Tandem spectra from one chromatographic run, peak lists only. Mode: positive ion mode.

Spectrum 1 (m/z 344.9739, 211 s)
(109.1000, 7) (118.9083, 5) (120.9649, 7) (152.8504, 6) (178.8623, 5) (194.0961, 5) (233.0920, 9) (288.1508, 6) (288.2872, 10) (313.2168, 10) (314.9985, 9) (317.0900, 35) (326.0699, 11) (326.9626, 9) (327.0704, 100) (327.2317, 23) (344.9714, 60)

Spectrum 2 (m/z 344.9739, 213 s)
(233.0527, 2) (241.9778, 3) (245.1108, 3) (271.2211, 2) (285.2125, 3) (288.2330, 3) (301.1523, 2) (303.1656, 2) (309.1748, 4) (314.9855, 4) (317.2179, 3) (322.2844, 2) (326.1499, 19) (327.0983, 100) (328.3282, 16) (329.0541, 18) (336.2198, 3)

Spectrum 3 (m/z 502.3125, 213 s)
(97.0195, 27) (112.0739, 22) (121.0274, 97) (128.9453, 21) (129.1138, 26) (133.0852, 34) (135.1290, 24) (156.9471, 100) (160.9957, 30) (177.1349, 24) (298.7400, 28) (346.9349, 24) (361.2718, 77) (383.1193, 24) (409.1061, 58) (409.1790, 22) (460.8411, 25) (485.1173, 54)

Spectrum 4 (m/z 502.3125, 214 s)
(221.2274, 5) (281.0853, 9) (308.8795, 6) (361.2122, 41) (366.0371, 6) (366.9458, 4) (383.6722, 4) (415.1583, 21) (417.0008, 6) (417.8387, 14) (437.8339, 5) (443.1887, 5) (444.9372, 4) (459.2761, 5) (465.8643, 11) (467.1155, 7) (484.1916, 63) (485.3012, 100) (486.2876, 4) (491.7677, 4) (493.0757, 21) (493.9095, 30)

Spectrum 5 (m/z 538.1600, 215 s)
(91.0567, 9) (149.0436, 98) (150.0427, 13) (151.0400, 21) (167.0541, 28) (221.0829, 11) (223.0728, 9) (281.0489, 63) (282.0495, 27) (283.0461, 63) (299.0594, 97) (300.0593, 47) (301.0565, 100) (343.0131, 8) (344.9732, 20) (345.9737, 13) (346.9710, 51) (361.0224, 18) (417.0309, 27) (460.9474, 33) (521.9136, 46) (522.9124, 34)

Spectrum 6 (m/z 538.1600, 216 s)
(281.0094, 8) (282.0016, 4) (282.9902, 11) (504.2529, 2) (505.0988, 35) (519.4077, 3) (520.3847, 19) (521.1219, 100) (521.7712, 6)

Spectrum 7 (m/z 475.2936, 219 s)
(363.1126, 11) (389.8915, 3) (390.8241, 3) (416.2017, 6) (419.2371, 100) (457.1984, 13) (458.2144, 7) (459.0179, 2) (466.1245, 5) (466.7364, 2)

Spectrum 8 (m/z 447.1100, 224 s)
(91.0567, 9) (107.9658, 13) (128.8293, 4) (128.9526, 30) (149.0213, 9) (149.0437, 38) (151.0403, 11) (156.9465, 12) (167.0545, 6) (174.9368, 7) (225.0410, 8) (227.0393, 5) (305.6650, 4) (326.9792, 9) (328.9594, 4) (341.0131, 9) (342.0144, 12) (343.0126, 55) (359.0259, 18) (360.0273, 13) (361.0229, 100) (436.9061, 4)

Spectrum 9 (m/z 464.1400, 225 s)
(94.9735, 11) (106.1442, 16) (114.9408, 11) (120.1312, 13) (128.9525, 100) (135.1768, 15) (156.9475, 21) (229.9250, 11) (291.0260, 13) (350.0810, 13) (378.0605, 13) (386.7198, 13) (401.9721, 13) (404.9373, 85) (414.7995, 14)

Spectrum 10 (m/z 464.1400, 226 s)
(300.1568, 3) (322.0087, 2) (327.8098, 4) (328.9749, 3) (348.9979, 3) (366.2202, 4) (378.8863, 25) (379.8920, 4) (389.8871, 5) (404.2670, 2) (407.2082, 3) (420.2538, 8) (428.1708, 12) (429.3164, 4) (441.9003, 5) (442.9079, 4) (446.0531, 81) (447.1319, 100) (448.1770, 3) (454.8474, 11) (455.7091, 12) (458.0288, 4)

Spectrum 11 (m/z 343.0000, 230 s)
(91.0569, 53) (91.9048, 14) (96.9725, 13) (103.9221, 13) (145.9592, 13) (156.9470, 18) (172.9211, 87) (174.9931, 14) (188.8248, 15) (215.9261, 18) (240.2299, 24) (244.8202, 16) (247.0667, 14) (293.9557, 16) (313.0026, 17) (325.0938, 23) (325.2162, 33) (325.9844, 74) (326.9532, 37) (326.9854, 100)

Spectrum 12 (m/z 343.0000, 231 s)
(189.7797, 3) (229.0742, 4) (231.1514, 5) (240.2467, 15) (241.2911, 3) (243.1044, 40) (257.8823, 4) (258.9811, 3) (271.2556, 3) (281.1134, 3) (283.1980, 6) (286.3123, 3) (297.1636, 3) (299.1147, 9) (300.7564, 3) (307.1578, 5) (313.0521, 10) (315.1692, 5) (324.3260, 19) (325.1954, 75) (326.1527, 17) (326.9461, 100)

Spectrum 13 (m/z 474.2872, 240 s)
(119.0382, 5) (201.0847, 3) (337.9710, 5) (339.1005, 4) (357.9049, 4) (388.8603, 14) (389.9796, 8) (397.2377, 4) (413.3668, 7) (414.2656, 8) (415.2051, 93) (429.4250, 4) (430.3548, 9) (439.1164, 19) (446.3083, 5) (452.8800, 7) (456.2832, 61) (457.2360, 100) (462.9928, 12) (466.2502, 7) (468.7423, 5) (470.4534, 5)

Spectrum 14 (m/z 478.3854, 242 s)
(283.8068, 3) (337.1562, 6) (341.9122, 5) (376.8662, 2) (392.8214, 11) (393.8934, 15) (418.2110, 3) (421.8632, 3) (425.5001, 3) (442.1600, 3) (443.2410, 3) (446.9634, 3) (448.2228, 3) (451.3780, 2) (452.0074, 2) (456.5024, 4) (460.2396, 38) (461.2620, 100) (462.1554, 4) (466.8990, 9) (469.1786, 8) (470.1074, 15)

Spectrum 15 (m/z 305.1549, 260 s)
(118.0853, 1) (122.0802, 2) (256.2614, 4) (257.2645, 1) (305.1544, 100)

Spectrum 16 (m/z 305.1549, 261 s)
(122.1333, 5) (139.1859, 3) (151.1517, 3) (178.0851, 2) (199.0859, 4) (205.2564, 3) (206.8957, 4) (213.2170, 2) (216.0420, 5) (217.1660, 3) (245.2046, 4) (247.1700, 3) (249.0687, 8) (259.2122, 11) (261.1526, 5) (269.3272, 7) (270.1909, 3) (277.2310, 9) (287.0475, 100) (288.0361, 6) (295.6801, 3) (296.6916, 11)

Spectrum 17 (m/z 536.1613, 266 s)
(149.0438, 45) (167.0542, 13) (221.0827, 11) (223.0619, 9) (225.0408, 3) (239.0932, 5) (281.0492, 66) (299.0596, 100) (326.9630, 3) (341.0154, 8) (344.9736, 26) (359.0259, 15) (415.0334, 35)

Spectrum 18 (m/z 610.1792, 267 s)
(91.0567, 13) (133.0847, 2) (149.0435, 36) (167.0539, 11) (221.0824, 51) (225.0411, 5) (239.0928, 24) (266.9968, 4) (268.9762, 6) (281.0488, 26) (285.0072, 100) (299.0593, 42) (339.0354, 2) (344.9734, 16) (355.0666, 80) (359.0253, 2) (400.9813, 21) (415.0327, 6) (418.9911, 15)

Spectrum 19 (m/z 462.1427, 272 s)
(416.1099, 2) (418.2282, 2) (427.2544, 4) (444.1620, 25) (445.1286, 100) (453.1255, 9) (453.7807, 6) (457.0607, 2)

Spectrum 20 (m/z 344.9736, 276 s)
(185.0880, 2) (233.1263, 2) (299.1127, 3) (301.3631, 2) (309.2788, 2) (314.7587, 4) (317.1866, 2) (326.1519, 7) (327.1423, 100) (328.1736, 98) (329.0561, 13)

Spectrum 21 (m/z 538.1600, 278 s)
(149.0435, 93) (150.0427, 15) (151.0403, 25) (167.0541, 27) (221.0817, 11) (223.0632, 9) (225.0423, 9) (281.0487, 56) (282.0490, 27) (283.0461, 72) (299.0593, 81) (300.0597, 50) (301.0565, 100) (343.0121, 9) (344.9730, 21) (345.9733, 13) (346.9706, 46) (361.0221, 16) (417.0324, 23) (460.9475, 17) (521.9146, 28) (522.9116, 20)

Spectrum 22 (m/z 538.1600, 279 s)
(280.9866, 7) (282.0716, 3) (283.0020, 13) (505.0901, 34) (520.1622, 16) (521.1422, 100)

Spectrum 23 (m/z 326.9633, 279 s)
(98.9835, 23) (131.0695, 2) (133.0493, 2) (133.0849, 78) (134.0884, 2) (156.9471, 8) (168.0053, 2) (174.9909, 6) (177.1107, 12) (221.0995, 2) (221.1366, 2) (233.0352, 2) (283.1742, 2) (285.0059, 2) (308.0602, 2) (311.9386, 2) (326.9612, 100)

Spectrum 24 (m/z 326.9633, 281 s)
(89.0716, 21) (133.0417, 100) (174.9332, 6) (177.0910, 54) (195.2043, 2) (206.1649, 2) (221.0798, 41) (239.1119, 26) (250.9646, 62) (265.1882, 8) (283.1264, 20) (291.2126, 2) (308.1921, 7) (309.1406, 57) (310.1419, 7) (318.1605, 9)

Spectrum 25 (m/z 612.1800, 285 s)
(149.0436, 18) (221.0824, 28) (222.0821, 7) (223.0783, 10) (239.0933, 12) (241.0912, 6) (281.0492, 11) (283.0460, 8) (285.0068, 31) (286.0075, 12) (287.0044, 22) (299.0599, 15) (300.0600, 6) (301.0562, 16) (306.8488, 10) (346.9724, 5) (355.0665, 58) (356.0676, 32) (357.0643, 100) (402.9780, 8) (417.0308, 9) (420.9886, 7)

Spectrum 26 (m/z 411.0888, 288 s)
(133.0484, 10) (154.9626, 5) (243.0986, 4) (291.1708, 5) (293.1641, 5) (305.2845, 5) (323.3394, 9) (335.2953, 4) (337.1122, 6) (349.2781, 6) (365.0868, 4) (366.2298, 4) (367.1627, 14) (368.1954, 4) (369.1555, 25) (376.3445, 9) (383.3658, 12) (393.1244, 100) (394.2411, 23) (395.7251, 6) (402.2497, 24) (405.8360, 8)

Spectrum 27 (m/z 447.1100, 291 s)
(174.9085, 3) (289.1518, 2) (343.0715, 4) (401.1381, 2) (417.2141, 7) (428.2456, 3) (429.2165, 27) (430.3842, 26) (431.0977, 100) (438.0109, 7) (438.8764, 5)

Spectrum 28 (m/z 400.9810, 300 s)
(199.1935, 6) (201.1366, 9) (255.1665, 5) (283.2966, 7) (299.1674, 15) (300.2147, 28) (301.2001, 12) (302.8628, 5) (323.0291, 6) (327.3879, 6) (341.2660, 15) (355.2989, 7) (357.1192, 9) (365.3355, 9) (366.1800, 8) (371.1716, 30) (382.2284, 10) (383.2267, 100) (384.3036, 49) (386.0166, 20) (392.0450, 29) (392.7623, 95)

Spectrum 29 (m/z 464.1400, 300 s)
(142.9044, 10) (164.9191, 17) (180.8929, 40) (184.0717, 51) (248.8043, 9) (306.8509, 11) (322.8230, 100) (364.3501, 11) (404.9375, 71) (416.1198, 10) (445.9973, 24)

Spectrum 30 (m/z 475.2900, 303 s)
(363.1638, 10) (415.2583, 3) (416.2494, 7) (419.2411, 100) (445.2579, 8) (457.2049, 18) (458.2283, 13) (466.2825, 3) (466.9003, 3)

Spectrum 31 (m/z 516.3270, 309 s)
(116.1177, 7) (243.9383, 4) (379.9819, 57) (380.9899, 4) (401.9328, 10) (430.9693, 32) (431.9641, 5) (445.2127, 5) (456.4899, 5) (462.0287, 4) (463.4920, 6) (472.3596, 8) (480.2228, 9) (481.2385, 18) (486.1170, 6) (488.8719, 8) (494.8932, 12) (498.2045, 52) (499.2569, 100) (499.9423, 4) (506.8735, 12) (507.9561, 12)

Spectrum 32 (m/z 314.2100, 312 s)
(200.0570, 4) (201.0293, 3) (209.2472, 3) (220.0794, 8) (220.9715, 12) (221.8851, 3) (240.3037, 2) (244.1687, 4) (254.0724, 7) (257.1566, 3) (272.9097, 47) (278.1336, 2) (284.0338, 3) (290.9857, 5) (296.0829, 61) (297.1195, 100) (297.8291, 4) (304.8405, 5) (305.9385, 3)

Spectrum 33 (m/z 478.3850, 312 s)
(152.9458, 3) (170.9563, 6) (188.9667, 4) (248.8772, 4) (266.8878, 37) (284.8982, 44) (302.9088, 8) (342.8629, 5) (360.8737, 35) (378.8840, 100) (396.8941, 19) (472.8705, 9)

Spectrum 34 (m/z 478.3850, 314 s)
(383.8728, 8) (384.8987, 2) (418.8869, 6) (436.8549, 100) (437.8568, 16) (454.8362, 16) (455.8707, 3) (459.9706, 2) (461.9008, 20)

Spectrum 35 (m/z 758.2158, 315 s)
(280.9965, 43) (340.9269, 5) (355.0489, 8) (415.0942, 3) (429.0336, 21) (438.1833, 2) (503.0682, 43) (554.9427, 3) (644.0919, 15) (644.8077, 5) (663.8214, 2) (664.8281, 3) (682.0461, 2) (716.7638, 3) (717.7723, 34) (721.2977, 2) (735.7805, 7) (739.3445, 3) (740.1306, 12) (740.8292, 76) (741.7659, 100) (742.7756, 2)

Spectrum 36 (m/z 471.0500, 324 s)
(144.9580, 11) (162.9678, 8) (174.9681, 55) (186.9683, 11) (192.9786, 30) (211.0041, 34) (222.9889, 68) (237.0199, 17) (240.9991, 79) (265.0139, 12) (267.0297, 18) (279.0299, 14) (295.0251, 8) (296.0323, 16) (297.0402, 10) (325.0346, 16) (336.9806, 100) (337.0348, 16) (339.0505, 14) (355.0447, 22) (357.0610, 42) (396.8568, 10)

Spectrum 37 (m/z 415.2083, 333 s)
(91.0265, 3) (119.0304, 100) (126.9724, 8) (132.9922, 6) (150.9893, 2) (247.0510, 3) (277.0900, 8) (279.1448, 5) (295.0652, 28) (397.1319, 13) (398.0586, 6) (406.4496, 7)

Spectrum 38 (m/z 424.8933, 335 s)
(158.9071, 100) (311.0721, 7) (330.8962, 9) (381.1075, 2) (383.9675, 7) (388.0433, 2) (395.2603, 2) (406.1212, 12) (407.1015, 26) (408.0074, 6) (415.9361, 6)

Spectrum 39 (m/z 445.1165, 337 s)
(91.0569, 8) (133.0636, 8) (149.0436, 36) (149.0589, 5) (158.9627, 100) (167.0538, 10) (225.0406, 11) (232.9377, 4) (233.9382, 10) (251.9496, 10) (274.8798, 5) (292.8884, 7) (304.8669, 15) (324.9836, 11) (327.8830, 9) (327.9259, 6) (341.0150, 56) (342.9941, 5) (345.9350, 14) (359.0253, 99) (380.8420, 14) (398.8519, 61)

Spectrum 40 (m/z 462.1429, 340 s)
(115.9637, 9) (205.9545, 13) (229.9543, 17) (268.9205, 15) (274.8778, 11) (291.9363, 100) (292.8893, 17) (309.9467, 12) (344.8967, 15) (362.9065, 57) (367.9151, 19) (368.8650, 12) (380.9180, 11) (385.9250, 22) (386.8736, 34) (386.9301, 12) (402.9601, 96) (404.9411, 38) (420.9668, 18) (426.9949, 15) (444.0231, 75) (445.2715, 10)

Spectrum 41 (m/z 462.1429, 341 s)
(337.2595, 2) (348.0056, 5) (367.8761, 42) (368.9503, 6) (385.9573, 5) (400.1337, 2) (401.9581, 4) (402.9525, 6) (416.0169, 2) (418.3059, 2) (420.9380, 28) (421.8507, 2) (427.1601, 4) (432.2595, 4) (438.9951, 3) (443.9751, 35) (445.0003, 100) (445.9085, 6) (452.9449, 4)

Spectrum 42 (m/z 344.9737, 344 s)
(155.0929, 2) (173.1063, 4) (213.0857, 2) (231.0627, 6) (250.8609, 11) (273.1404, 2) (285.1683, 2) (289.1608, 3) (299.1446, 6) (303.9597, 4) (307.2639, 3) (309.2029, 3) (313.2225, 3) (314.2845, 3) (315.1571, 4) (317.2322, 3) (326.1280, 20) (327.1184, 100) (328.1132, 25) (328.9405, 13) (336.1673, 5)

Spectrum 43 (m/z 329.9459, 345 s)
(163.1716, 2) (215.1489, 2) (215.9586, 4) (250.9086, 4) (253.0667, 5) (254.0067, 11) (269.1820, 4) (270.0973, 6) (273.2044, 3) (282.9134, 6) (284.2189, 3) (285.1668, 3) (286.0921, 4) (288.2422, 2) (288.9664, 38) (294.1953, 3) (299.1588, 3) (307.1160, 4) (311.2669, 44) (312.0582, 100) (312.9738, 25)

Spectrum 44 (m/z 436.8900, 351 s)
(301.0459, 3) (302.0537, 3) (302.9695, 4) (322.1110, 3) (323.0747, 25) (324.9011, 14) (342.8633, 100) (343.8393, 3) (360.8157, 12) (393.0343, 3) (395.9633, 6) (401.2764, 3) (413.8009, 3) (414.7255, 3) (418.3310, 12) (419.1364, 27) (420.0461, 9) (428.1850, 5) (428.8262, 7)

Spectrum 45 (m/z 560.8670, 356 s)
(158.9092, 73) (424.9953, 14) (447.0481, 21) (449.1104, 6) (455.5540, 5) (466.9044, 17) (473.2574, 6) (489.0706, 7) (490.1356, 5) (516.3198, 4) (517.2789, 10) (519.8939, 12) (525.2363, 8) (531.3397, 9) (533.3049, 5) (537.9417, 4) (542.4620, 29) (543.4535, 100) (544.3839, 16) (551.5313, 8) (552.2712, 14) (552.8793, 7)

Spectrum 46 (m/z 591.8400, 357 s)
(478.1782, 2) (550.9415, 5) (573.6210, 7) (574.7725, 100) (575.4380, 11) (583.0152, 3)

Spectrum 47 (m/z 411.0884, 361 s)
(279.2625, 4) (295.0540, 8) (296.9968, 50) (311.2182, 7) (317.0486, 12) (317.9592, 4) (338.9806, 4) (341.2593, 7) (348.7851, 4) (351.1399, 4) (362.9794, 4) (365.1200, 6) (367.1943, 5) (369.1114, 25) (370.0125, 16) (375.2458, 12) (381.1664, 8) (383.2231, 10) (393.0800, 100) (393.9958, 58) (402.0363, 14) (402.7731, 16)

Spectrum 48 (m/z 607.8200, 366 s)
(493.0995, 2) (494.0369, 7) (561.6951, 2) (566.9943, 2) (572.2162, 3) (573.3619, 3) (581.2549, 2) (584.7566, 3) (589.4285, 7) (590.7534, 100) (591.4066, 21) (598.6626, 2) (599.4553, 3)

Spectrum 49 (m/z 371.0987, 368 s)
(128.9660, 6) (147.0206, 4) (177.1081, 2) (241.1959, 5) (259.1153, 17) (268.2393, 3) (301.0878, 3) (311.1353, 2) (325.2532, 2) (327.1832, 3) (353.1382, 21) (354.1550, 7) (355.0660, 100) (362.3136, 6)

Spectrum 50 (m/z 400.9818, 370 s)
(233.1479, 1) (283.2609, 1) (301.8634, 1) (371.2167, 1) (383.2146, 1) (400.9811, 100)

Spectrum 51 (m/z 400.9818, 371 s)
(287.0533, 9) (299.2450, 7) (300.1649, 19) (301.2101, 10) (306.9929, 13) (308.0086, 5) (311.3444, 6) (327.1605, 13) (329.1342, 7) (341.0338, 12) (355.2447, 7) (357.2122, 5) (360.0367, 19) (360.8843, 4) (364.7624, 5) (366.2032, 5) (368.0485, 6) (371.2824, 21) (383.2322, 100) (384.2310, 34) (385.0822, 6) (385.9578, 16)

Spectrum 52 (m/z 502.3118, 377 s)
(116.0945, 20) (121.0277, 100) (128.0685, 25) (133.0843, 42) (158.9621, 46) (164.8998, 30) (170.8865, 25) (186.8298, 24) (217.2768, 27) (223.8287, 25) (225.7475, 23) (291.9362, 97) (385.8873, 35) (400.1739, 24) (409.1000, 61) (440.7589, 29) (485.1220, 66)

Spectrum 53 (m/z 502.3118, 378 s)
(361.2283, 31) (388.1543, 7) (389.0062, 6) (407.8723, 5) (415.2057, 10) (441.8869, 9) (457.2293, 4) (459.2029, 10) (459.8882, 7) (460.8372, 51) (461.8834, 55) (466.2505, 6) (467.1445, 6) (472.1071, 6) (474.1142, 4) (479.0263, 7) (479.9302, 6) (484.1415, 40) (485.1957, 100) (485.9799, 10) (493.0834, 15) (493.9596, 17)

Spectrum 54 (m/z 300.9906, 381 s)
(151.0439, 6) (185.1565, 6) (187.0364, 6) (195.1396, 8) (199.0089, 33) (200.0540, 35) (201.0635, 15) (203.1738, 7) (227.0993, 5) (239.2737, 5) (240.1802, 7) (241.1312, 8) (245.0395, 7) (255.0178, 15) (257.0874, 13) (259.1147, 6) (260.0663, 5) (265.1432, 6) (282.1522, 11) (283.1296, 100) (284.1063, 28) (291.7339, 11)

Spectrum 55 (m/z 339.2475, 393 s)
(165.0821, 13) (205.1396, 4) (209.1276, 6) (211.1103, 62) (223.0142, 5) (225.1717, 21) (233.1670, 6) (246.0040, 7) (253.0855, 4) (265.3064, 7) (267.1244, 5) (269.1451, 100) (279.1646, 20) (281.2357, 5) (293.2181, 8) (298.0706, 5) (303.3492, 13) (304.3235, 11) (311.1307, 6) (321.1650, 68) (322.1977, 39) (323.2175, 4)

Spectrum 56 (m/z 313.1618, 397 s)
(195.0946, 100) (205.0859, 2) (225.0964, 3) (237.1114, 4) (239.0725, 2) (255.1150, 17) (267.1862, 3) (271.0758, 6) (295.0653, 36)

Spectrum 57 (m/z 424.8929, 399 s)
(158.9420, 100) (309.9675, 3) (311.1085, 8) (330.9074, 10) (349.1304, 2) (350.1313, 3) (351.1606, 3) (365.1554, 4) (379.2288, 2) (381.1863, 4) (383.8906, 9) (388.1421, 3) (389.2445, 6) (395.1448, 4) (396.1531, 3) (397.1547, 3) (404.6778, 3) (406.1576, 36) (407.1658, 57) (408.0640, 11) (415.4355, 7)

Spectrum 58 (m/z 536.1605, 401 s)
(149.0437, 47) (167.0542, 13) (221.0827, 7) (223.0617, 11) (225.0413, 4) (239.0933, 5) (281.0490, 66) (299.0595, 100) (326.9635, 3) (341.0157, 9) (344.9738, 24) (355.0676, 3) (359.0260, 15) (395.8534, 3) (400.1781, 2) (415.0333, 34) (520.9158, 12)

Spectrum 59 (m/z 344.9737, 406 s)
(155.0750, 3) (233.1519, 3) (241.2464, 3) (243.1221, 2) (273.2305, 3) (285.1417, 4) (288.3011, 2) (289.1758, 5) (299.2052, 4) (303.1836, 3) (309.2192, 6) (313.2210, 3) (315.1112, 6) (317.1354, 3) (326.2036, 22) (327.1139, 100) (328.1444, 12) (329.0836, 12) (336.3148, 5)

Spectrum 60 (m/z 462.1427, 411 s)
(348.0087, 3) (367.9737, 5) (369.0016, 2) (371.1793, 2) (385.9980, 2) (402.0894, 5) (402.7910, 4) (416.1524, 5) (417.2874, 3) (418.2510, 4) (420.8675, 11) (426.1848, 4) (427.1659, 21) (431.6586, 2) (432.3012, 5) (434.2129, 3) (444.0856, 51) (445.0710, 100) (453.0056, 9) (453.9418, 5)

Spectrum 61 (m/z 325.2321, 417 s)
(151.0016, 2) (165.0742, 8) (209.0708, 8) (211.1099, 36) (230.9287, 3) (233.1823, 4) (255.1153, 100) (269.1376, 2) (279.1639, 7) (290.2306, 3) (307.1632, 16) (308.1470, 5)

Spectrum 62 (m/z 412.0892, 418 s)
(227.0759, 11) (298.1802, 12) (317.8852, 6) (323.2013, 14) (330.0042, 18) (340.2555, 6) (341.2261, 11) (342.2687, 7) (348.2245, 8) (352.0877, 7) (366.2664, 13) (367.2893, 9) (368.2011, 8) (370.1707, 9) (376.1920, 11) (377.3652, 9) (384.2214, 7) (393.4409, 19) (394.1684, 74) (395.1286, 100) (396.0812, 6) (403.2516, 12)

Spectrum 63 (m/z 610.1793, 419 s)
(91.0567, 14) (149.0437, 32) (167.0541, 8) (184.0703, 2) (221.0825, 50) (225.0410, 5) (239.0928, 23) (266.9968, 6) (268.9758, 5) (281.0493, 26) (285.0074, 100) (299.0593, 37) (309.7191, 3) (339.0372, 3) (344.9731, 12) (355.0667, 78) (359.0269, 3) (400.9806, 19) (415.0316, 3) (418.9913, 13) (425.3262, 4)

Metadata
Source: Homo sapiens
MS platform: LTQ Orbitrap Velos
Preparation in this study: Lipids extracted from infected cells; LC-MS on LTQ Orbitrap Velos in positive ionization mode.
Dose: MOI 5
Strain: 2B4
Time: 36 h post-infection
Method: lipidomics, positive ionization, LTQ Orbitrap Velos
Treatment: icSARS-CoV infection
Material: cells
Study: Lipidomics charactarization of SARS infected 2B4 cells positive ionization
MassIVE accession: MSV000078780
